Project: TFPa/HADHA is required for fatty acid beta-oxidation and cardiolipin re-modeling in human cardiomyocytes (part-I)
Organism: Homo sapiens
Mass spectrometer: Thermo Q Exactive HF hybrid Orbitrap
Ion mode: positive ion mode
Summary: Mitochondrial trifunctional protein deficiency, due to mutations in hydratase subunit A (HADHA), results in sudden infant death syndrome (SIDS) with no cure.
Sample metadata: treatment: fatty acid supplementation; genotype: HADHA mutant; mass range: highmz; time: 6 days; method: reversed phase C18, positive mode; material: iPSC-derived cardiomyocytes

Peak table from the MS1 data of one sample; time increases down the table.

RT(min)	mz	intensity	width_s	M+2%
5.78	1728.1362	6.5e4	5	66
5.78	1558.5966	6.4e4	8	-
5.78	1961.8880	6.4e4	5	-
5.78	1660.0731	6.2e4	4	80
5.78	1960.3906	6.0e4	4	-
5.78	1593.6081	6.0e4	3	-
5.78	1996.8904	5.7e4	5	-
5.78	1536.6190	5.6e4	5	-
5.78	1974.3769	5.2e4	5	-
5.78	1543.6060	5.1e4	4	-
5.78	1992.4043	4.9e4	3	-
5.78	1581.6136	4.8e4	3	-
5.78	1597.6009	4.7e4	3	-
5.78	1595.6032	4.4e4	3	-
5.79	1422.1266	2.9e5	3	42
5.79	1552.0942	2.7e5	4	70
5.79	1638.0911	2.1e5	5	57
5.79	1676.2653	2.1e5	2	65
5.79	1634.1375	1.7e5	5	56
5.79	1642.1363	1.5e5	5	71
5.79	1489.1427	1.3e5	3	-
5.79	1527.1806	1.1e5	4	-
5.79	1383.8499	1.1e5	4	34
5.79	1574.0744	9.8e4	3	-
5.79	1402.0585	8.5e4	5	-
5.79	1307.8152	7.7e4	3	-
5.79	1571.6099	7.5e4	3	62
5.79	1969.4050	7.2e4	3	-
5.79	1975.8916	7.1e4	7	-
5.79	1966.8726	7.1e4	3	90
5.79	1980.8956	6.9e4	5	-
5.79	1664.1154	6.9e4	3	75
5.79	1967.3931	6.8e4	6	-
5.79	1616.6205	6.8e4	3	-
5.79	1984.8975	6.6e4	5	81
5.79	1946.8872	6.6e4	6	-
5.79	1680.2148	6.3e4	4	-
5.79	1604.6153	6.0e4	4	-
5.79	1964.8849	5.9e4	5	-
5.79	1580.1049	5.9e4	3	-
5.79	1994.8929	5.8e4	2	-
5.79	1989.3964	5.7e4	3	-
5.79	1627.6244	5.2e4	4	-
5.79	1601.6154	4.9e4	2	-
5.79	1985.4012	4.9e4	5	-
5.79	1584.6181	4.8e4	4	-
5.79	1587.6162	4.8e4	3	-
5.79	1421.0806	4.6e4	5	-
5.80	1610.2483	3.3e5	3	-
5.80	1634.2428	2.4e5	3	52
5.80	1450.0553	2.2e5	6	-
5.80	1572.1696	2.0e5	2	-
5.80	1575.1942	2.0e5	3	-
5.80	1548.0745	1.4e5	2	90
5.80	1616.2136	9.8e4	3	-
5.80	1444.1087	9.4e4	3	-
5.80	1579.6243	7.8e4	4	-
5.80	1943.3798	6.7e4	5	-
5.80	1627.1241	6.3e4	5	-
5.80	1932.8757	6.1e4	3	-
5.80	1939.8672	6.0e4	4	-
5.80	1553.6099	5.9e4	3	-
5.80	1333.8324	5.8e4	4	-
5.80	1546.5927	5.8e4	5	-
5.80	1654.0957	5.2e4	3	-
5.80	1970.8609	5.1e4	3	-
5.80	1549.6137	4.8e4	4	-
5.80	1533.5976	4.0e4	4	-
5.80	1622.6244	3.7e4	4	-
5.81	1997.9006	4.5e4	5	-
5.81	1995.3731	3.4e4	4	-
5.81	1320.1167	3.3e5	4	38
5.81	1568.2274	1.9e5	3	-
5.81	1412.1427	1.8e5	3	43
5.81	1415.0059	1.5e5	3	46
5.81	1540.0675	1.2e5	4	-
5.81	1326.0690	9.9e4	3	43
5.81	1352.0481	9.0e4	3	-
5.81	1466.0780	7.3e4	4	-
5.81	1473.0417	7.0e4	2	-
5.81	1571.0501	6.9e4	3	-
5.81	1304.0872	5.9e4	4	-
5.81	1903.8783	5.7e4	3	-
5.81	1563.0586	5.2e4	3	-
5.81	1922.3714	4.3e4	3	-
5.81	1972.3688	3.9e4	2	-
5.81	1897.3776	3.2e4	3	-
5.82	1370.1321	1.9e5	3	42
5.82	1344.1178	1.1e5	2	-
5.82	1576.0848	6.3e4	3	-
5.82	1339.9769	5.2e4	2	-
5.82	1250.0376	4.7e4	2	-
5.82	1592.0927	4.2e4	2	-
5.82	1975.3727	3.8e4	2	-
5.83	1334.0949	7.8e4	3	-
5.83	1940.3691	4.1e4	3	-
5.83	1437.9863	4.0e4	2	-
5.83	1346.1311	2.3e5	3	35
5.83	1370.9588	1.8e5	3	40
5.83	1347.8821	1.0e5	2	46
